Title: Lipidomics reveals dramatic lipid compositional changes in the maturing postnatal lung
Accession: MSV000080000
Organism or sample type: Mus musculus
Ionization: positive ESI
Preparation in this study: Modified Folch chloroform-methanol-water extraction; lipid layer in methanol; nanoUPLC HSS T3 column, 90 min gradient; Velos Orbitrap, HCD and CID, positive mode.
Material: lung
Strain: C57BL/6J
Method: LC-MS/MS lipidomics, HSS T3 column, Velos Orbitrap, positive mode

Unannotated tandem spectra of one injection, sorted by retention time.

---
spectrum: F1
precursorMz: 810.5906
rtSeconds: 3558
mz_values: [183.9973, 605.5521, 627.5362, 669.5583, 751.4943, 752.5316]
intensity_values: [11, 1, 15, 8, 100, 2]

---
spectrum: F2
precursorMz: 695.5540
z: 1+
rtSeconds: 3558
mz_values: [293.2780, 295.2295, 311.1869, 313.2116, 363.2712, 365.2941, 367.3480, 385.2265, 387.2845, 389.2250, 391.3734, 517.4789, 571.4797, 583.4222, 585.4552, 597.5555, 603.5291, 611.5833, 621.4920, 659.5707, 677.5789, 678.5364]
intensity_values: [3, 5, 9, 18, 4, 20, 15, 10, 17, 5, 3, 3, 4, 3, 6, 4, 19, 3, 14, 4, 100, 7]

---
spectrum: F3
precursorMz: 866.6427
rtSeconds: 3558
mz_values: [184.0031, 184.9440, 185.9541, 207.9561, 262.0451, 341.2785, 525.3811, 526.3506, 582.4574, 659.6400, 681.5327, 682.3228, 683.5403, 725.6934, 768.6376, 779.5953, 784.5530, 806.5785, 807.5770, 808.7310, 817.2139, 848.6335]
intensity_values: [100, 27, 9, 2, 5, 2, 3, 2, 1, 3, 88, 2, 3, 2, 3, 2, 5, 1, 5, 2, 1, 4]

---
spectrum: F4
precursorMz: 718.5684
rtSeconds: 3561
mz_values: [184.0129, 379.3141, 478.3033, 480.3560, 577.5405, 578.3864, 700.5405, 718.5791]
intensity_values: [100, 1, 7, 2, 32, 2, 1, 22]

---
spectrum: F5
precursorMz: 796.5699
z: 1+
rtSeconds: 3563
mz_values: [91.0535, 95.0850, 97.1005, 105.0691, 109.1005, 119.0847, 124.9990, 133.1001, 184.0718, 203.1777, 369.3338, 655.5608]
intensity_values: [1, 3, 1, 2, 2, 2, 3, 2, 100, 3, 11, 23]

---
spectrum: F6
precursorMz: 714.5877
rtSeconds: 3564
mz_values: [237.0255, 311.0668, 313.1885, 314.2314, 363.3105, 364.3184, 365.3360, 366.2838, 367.3369, 385.2054, 387.2663, 388.2247, 389.3013, 390.2983, 391.2820, 607.2258, 679.5367, 697.5033, 698.3090]
intensity_values: [11, 3, 1, 2, 2, 2, 3, 4, 4, 1, 2, 4, 3, 2, 2, 1, 12, 100, 3]

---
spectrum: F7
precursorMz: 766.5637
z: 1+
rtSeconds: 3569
mz_values: [183.9997, 184.9791, 361.2402, 378.3179, 389.2882, 406.2520, 407.0407, 625.5474, 707.5576, 748.5820]
intensity_values: [9, 1, 23, 4, 1, 100, 3, 11, 1, 12]

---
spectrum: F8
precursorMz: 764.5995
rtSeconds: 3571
mz_values: [124.9989, 184.0719, 185.0754, 186.0761, 764.5964]
intensity_values: [2, 100, 24, 10, 2]

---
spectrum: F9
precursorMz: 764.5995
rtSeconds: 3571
mz_values: [184.0103, 184.9882, 186.0494, 479.5286, 623.6062, 665.4786, 746.6315, 747.6272]
intensity_values: [100, 33, 14, 2, 16, 1, 1, 1]

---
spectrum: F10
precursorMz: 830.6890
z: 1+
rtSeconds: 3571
mz_values: [184.0366, 184.9050, 413.3876, 418.2797, 444.4196, 470.4144, 504.5006, 628.5471, 645.7190, 647.5908, 666.6379, 667.6788, 668.6804, 669.8872, 687.7791, 689.6348, 771.5424, 772.6711, 787.4041, 801.3942, 812.6475, 813.6503]
intensity_values: [19, 2, 1, 4, 2, 5, 1, 1, 2, 3, 12, 26, 100, 1, 2, 3, 15, 5, 2, 5, 21, 2]

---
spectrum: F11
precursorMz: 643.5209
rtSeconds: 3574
mz_values: [206.9968, 252.9723, 254.0482, 267.0488, 268.0079, 281.0310, 282.0406, 285.1750, 313.2324, 327.0014, 328.0065, 341.0696, 342.0136, 356.0583, 387.2405, 401.0313, 402.1131, 415.0719, 416.0565, 476.0801, 490.0606, 625.5458]
intensity_values: [29, 19, 16, 53, 40, 18, 15, 17, 100, 19, 20, 53, 51, 18, 16, 16, 26, 23, 30, 16, 17, 49]

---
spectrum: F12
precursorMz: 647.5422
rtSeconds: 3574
mz_values: [290.2267, 340.2996, 341.1899, 364.2597, 365.3440, 521.5071, 535.4200, 549.4323, 553.5783, 554.5242, 555.4936, 563.5388, 572.6677, 573.5253, 577.5446, 589.6065, 591.5009, 593.5864, 611.6743, 628.6115, 629.5562, 630.3029]
intensity_values: [2, 2, 2, 2, 2, 2, 4, 6, 2, 3, 13, 4, 3, 12, 3, 2, 5, 2, 4, 3, 100, 3]

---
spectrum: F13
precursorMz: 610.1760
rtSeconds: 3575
mz_values: [95.0849, 109.1006, 149.0438, 167.0544, 184.0721, 221.0826, 225.0413, 239.0930, 262.2508, 263.2543, 264.2684, 265.2703, 281.0490, 283.2611, 285.0076, 299.0593, 344.9734, 355.0673, 400.9813, 415.0341, 418.9914, 592.5540]
intensity_values: [3, 2, 20, 7, 4, 33, 3, 20, 79, 57, 9, 3, 14, 5, 50, 26, 9, 100, 11, 8, 9, 3]

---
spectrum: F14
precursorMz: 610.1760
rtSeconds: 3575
mz_values: [221.0327, 262.2197, 263.2019, 264.1828, 265.2856, 266.9771, 281.0131, 283.2666, 313.2276, 337.2827, 355.0514, 363.4196, 371.0319, 415.0747, 575.5035, 577.0519, 591.5516, 592.7512, 593.6203]
intensity_values: [5, 22, 20, 5, 1, 2, 5, 3, 3, 1, 100, 1, 6, 2, 3, 5, 3, 12, 3]

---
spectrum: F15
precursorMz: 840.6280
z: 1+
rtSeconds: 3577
mz_values: [183.9953, 185.0123, 186.0172, 528.3739, 653.6082, 655.5557, 656.4591, 699.6066, 742.6887, 780.5889, 781.5609, 822.6943]
intensity_values: [100, 22, 7, 1, 1, 88, 2, 3, 1, 1, 4, 3]

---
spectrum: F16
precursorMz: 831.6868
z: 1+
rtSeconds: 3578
mz_values: [98.9836, 124.9989, 146.9801, 184.0718, 185.0753, 649.5085]
intensity_values: [1, 4, 1, 100, 10, 2]

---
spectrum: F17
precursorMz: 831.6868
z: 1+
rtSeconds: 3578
mz_values: [183.9963, 184.9352, 354.9974, 478.4502, 647.6592, 649.5505, 690.2532, 691.0186, 691.6792, 772.5555, 773.4900, 774.6024, 789.5532, 814.6488, 815.4221]
intensity_values: [100, 16, 1, 1, 5, 8, 1, 2, 7, 3, 41, 6, 7, 8, 1]

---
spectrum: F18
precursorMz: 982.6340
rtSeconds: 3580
mz_values: [281.1737, 354.8955, 429.2286, 533.2917, 542.2167, 630.6130, 703.7161, 712.1675, 777.7231, 780.6427, 788.7214, 799.5750, 815.6610, 820.6383, 922.3876, 923.6813, 939.9202, 946.6105, 949.6438, 951.0129, 964.9448, 965.9185]
intensity_values: [6, 9, 25, 7, 12, 10, 6, 8, 5, 5, 100, 8, 7, 9, 6, 5, 7, 19, 9, 12, 32, 8]

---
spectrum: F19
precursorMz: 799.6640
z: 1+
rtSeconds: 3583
mz_values: [184.0068, 185.0231, 185.9070, 504.4384, 631.6035, 657.6848, 658.6155, 659.6349, 660.5250, 676.6615, 741.6323, 757.6116, 782.7311]
intensity_values: [100, 13, 1, 1, 5, 7, 12, 83, 2, 2, 3, 6, 18]

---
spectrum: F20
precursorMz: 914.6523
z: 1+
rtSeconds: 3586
mz_values: [184.0191, 504.3929, 506.4178, 507.4324, 550.3409, 568.3279, 599.5094, 604.5182, 630.4617, 631.2704, 720.6344, 729.6808, 731.6686, 789.8832, 827.6838, 853.5714, 854.5916, 855.6525, 856.8201, 865.4283, 896.5634, 897.6213]
intensity_values: [100, 4, 5, 4, 14, 10, 4, 18, 7, 5, 6, 13, 8, 4, 6, 5, 24, 39, 4, 7, 27, 13]

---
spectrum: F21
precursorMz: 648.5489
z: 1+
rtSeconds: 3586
mz_values: [203.0909, 269.2467, 270.1801, 287.1868, 288.1974, 313.3129, 319.3023, 327.2453, 328.2495, 361.2872, 362.2358, 614.5076, 630.7474, 631.7969, 632.5679]
intensity_values: [2, 3, 3, 8, 8, 1, 1, 53, 48, 7, 8, 17, 1, 22, 100]

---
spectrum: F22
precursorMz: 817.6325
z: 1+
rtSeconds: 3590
mz_values: [124.9988, 184.0717, 185.0753, 186.0759, 187.0796]
intensity_values: [4, 100, 31, 21, 2]

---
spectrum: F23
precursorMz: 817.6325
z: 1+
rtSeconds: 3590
mz_values: [184.0334, 185.0105, 186.0372, 187.0749, 478.3635, 634.5879, 676.5879, 758.6395, 773.6348, 774.7032, 795.6744, 799.7284]
intensity_values: [100, 32, 20, 3, 1, 1, 1, 5, 2, 1, 2, 1]

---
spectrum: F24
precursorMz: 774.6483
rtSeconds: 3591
mz_values: [184.0123, 185.0203, 207.0402, 237.0189, 311.1039, 385.3428, 390.3561, 478.3193, 496.3232, 503.1484, 605.6359, 631.6212, 632.6046, 633.6098, 650.6285, 651.6724, 731.4993, 756.0549, 756.7106]
intensity_values: [100, 11, 2, 18, 2, 2, 4, 3, 40, 3, 13, 3, 4, 29, 19, 2, 4, 1, 13]

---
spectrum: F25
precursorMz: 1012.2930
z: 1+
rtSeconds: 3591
mz_values: [266.9094, 280.9752, 295.0896, 341.0099, 355.1111, 371.0729, 415.1561, 429.0135, 445.0843, 503.0271, 519.1399, 725.1252, 788.6548, 794.6884, 814.7074, 947.3145, 951.5963, 961.9684, 963.1190, 977.2031, 994.0935, 995.0101]
intensity_values: [7, 39, 4, 18, 51, 10, 4, 100, 20, 73, 8, 7, 4, 3, 8, 4, 6, 10, 94, 37, 9, 4]

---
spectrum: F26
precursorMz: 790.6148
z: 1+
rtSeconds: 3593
mz_values: [184.0016, 184.9909, 186.0063, 525.4131, 526.3903, 605.5699, 649.5907, 747.5044]
intensity_values: [100, 26, 10, 1, 1, 3, 1, 1]

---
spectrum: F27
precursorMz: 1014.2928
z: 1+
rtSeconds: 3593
mz_values: [266.9079, 281.0752, 341.0756, 355.0995, 355.9744, 357.1107, 372.1847, 373.1218, 429.0737, 430.2117, 431.1342, 503.1623, 505.1819, 521.5511, 653.2356, 772.2805, 830.7472, 916.8771, 948.8834, 965.1707, 979.2714, 997.0597]
intensity_values: [10, 14, 15, 30, 11, 5, 6, 12, 30, 14, 26, 16, 29, 7, 8, 5, 5, 5, 8, 100, 35, 8]

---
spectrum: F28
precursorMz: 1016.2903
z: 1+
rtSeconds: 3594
mz_values: [266.8785, 280.8240, 355.1404, 357.1188, 429.1277, 430.2640, 431.1280, 432.0651, 503.1697, 504.1140, 505.1855, 506.1189, 507.2229, 551.5096, 587.5284, 624.4983, 838.4922, 951.3010, 955.0592, 965.8719, 967.1604, 981.2396]
intensity_values: [12, 9, 29, 19, 16, 24, 8, 13, 14, 15, 31, 10, 23, 16, 10, 31, 10, 13, 9, 11, 100, 54]

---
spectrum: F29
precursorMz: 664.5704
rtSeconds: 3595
mz_values: [339.2987, 340.3228, 341.2528, 363.3501, 364.2932, 365.3409, 551.3639, 552.3556, 607.4779, 608.4419, 609.2575, 628.5718, 629.5577, 646.7060, 647.5737, 648.4736]
intensity_values: [5, 7, 5, 3, 4, 5, 3, 8, 9, 73, 2, 1, 27, 14, 100, 1]

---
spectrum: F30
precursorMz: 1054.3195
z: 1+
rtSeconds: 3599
mz_values: [308.3511, 349.2686, 354.8700, 415.1831, 433.3141, 471.2845, 505.3325, 625.5015, 645.5016, 650.7887, 694.9026, 697.4775, 743.6956, 772.3479, 788.0437, 795.8086, 814.6417, 815.7300, 925.0165, 926.4436, 1036.9884, 1037.9353]
intensity_values: [7, 17, 8, 9, 100, 10, 27, 11, 15, 7, 10, 12, 32, 8, 7, 12, 25, 8, 11, 9, 9, 44]
